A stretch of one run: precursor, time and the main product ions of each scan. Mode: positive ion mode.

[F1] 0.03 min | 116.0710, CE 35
vs, >60%: 70.0658. s, 25-60%: 116.0708.

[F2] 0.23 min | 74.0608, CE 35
vs, >60%: 58.0660. s, 25-60%: 71.0046. m, 5-25%: 58.6248.

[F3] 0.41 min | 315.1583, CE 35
vs, >60%: 212.0950.

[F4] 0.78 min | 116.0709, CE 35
vs, >60%: 70.0658. s, 25-60%: 116.0708.

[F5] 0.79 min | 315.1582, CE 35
vs, >60%: 212.0949.

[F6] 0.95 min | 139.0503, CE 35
vs, >60%: 139.0503. s, 25-60%: 56.9656 / 111.0556 / 122.0717. m, 5-25%: 121.0761.

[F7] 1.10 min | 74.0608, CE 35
vs, >60%: 58.0659. m, 5-25%: 53.9036 / 58.6659.

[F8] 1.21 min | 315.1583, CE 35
vs, >60%: 212.0950.

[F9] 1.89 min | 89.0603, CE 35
vs, >60%: 72.0814. w, <5%: 60.7077 / 62.8319 / 64.3853 / 65.7086 / 70.0658 / 83.1689 / 86.5480.

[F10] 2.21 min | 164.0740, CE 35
vs, >60%: 120.0809. w, <5%: 103.0395 / 103.0546 / 106.0492 / 120.0467 / 131.0494.

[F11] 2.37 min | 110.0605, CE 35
vs, >60%: 95.0608.

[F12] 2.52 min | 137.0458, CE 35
vs, >60%: 137.0457. w, <5%: 81.0700 / 105.0940.

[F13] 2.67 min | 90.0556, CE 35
vs, >60%: 72.0814. s, 25-60%: 90.0555. m, 5-25%: 70.0659. w, <5%: 56.0504 / 85.9537.

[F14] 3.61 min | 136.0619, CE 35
vs, >60%: 136.0617. w, <5%: 119.0351.

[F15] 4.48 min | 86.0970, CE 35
vs, >60%: 86.0969. m, 5-25%: 69.0706. w, <5%: 54.0339 / 56.9059.

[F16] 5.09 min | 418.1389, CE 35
vs, >60%: 137.0456.

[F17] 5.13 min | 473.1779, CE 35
vs, >60%: 137.0456.

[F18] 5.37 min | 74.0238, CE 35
vs, >60%: 58.0661. m, 5-25%: 54.3242 / 60.8068 / 63.6590 / 71.8635.

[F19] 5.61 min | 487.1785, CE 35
vs, >60%: 112.0507.

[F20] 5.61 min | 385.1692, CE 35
vs, >60%: 246.0945. m, 5-25%: 122.0713 / 264.1049.

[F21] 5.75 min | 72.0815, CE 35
vs, >60%: 72.0814. m, 5-25%: 57.0581. w, <5%: 53.0394 / 55.0550 / 56.0502.

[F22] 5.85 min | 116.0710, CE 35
vs, >60%: 70.0658. s, 25-60%: 116.0708.

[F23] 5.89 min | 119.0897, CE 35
vs, >60%: 73.0847. s, 25-60%: 72.0814. w, <5%: 119.0899.

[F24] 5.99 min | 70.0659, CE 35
vs, >60%: 70.0658. w, <5%: 68.0502.

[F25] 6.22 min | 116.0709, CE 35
vs, >60%: 70.0657. s, 25-60%: 116.0707.

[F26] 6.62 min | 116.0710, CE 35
vs, >60%: 70.0658. s, 25-60%: 116.0708.

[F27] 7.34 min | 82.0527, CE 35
vs, >60%: 82.0531. m, 5-25%: 53.7163 / 54.2384 / 56.7175 / 59.0107 / 64.6301 / 67.1641.

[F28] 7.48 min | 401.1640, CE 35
vs, >60%: 262.0894. m, 5-25%: 122.0714 / 280.0999.

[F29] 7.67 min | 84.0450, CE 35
vs, >60%: 84.0449. m, 5-25%: 56.0503.

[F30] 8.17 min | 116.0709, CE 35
vs, >60%: 70.0658. s, 25-60%: 116.0708.

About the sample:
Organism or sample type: Saccharomyces cerevisiae
Acquired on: Thermo Q Exactive Orbitrap
Extract: 80% methanol
Medium: yeast Synthetic Complete Medium
Material: yeast cells
Genotype: histone H3 H113N mutant
Project: A pathogenic role for histone H3 copper reductase activity in a yeast model of Friedreich’s Ataxia
Accession: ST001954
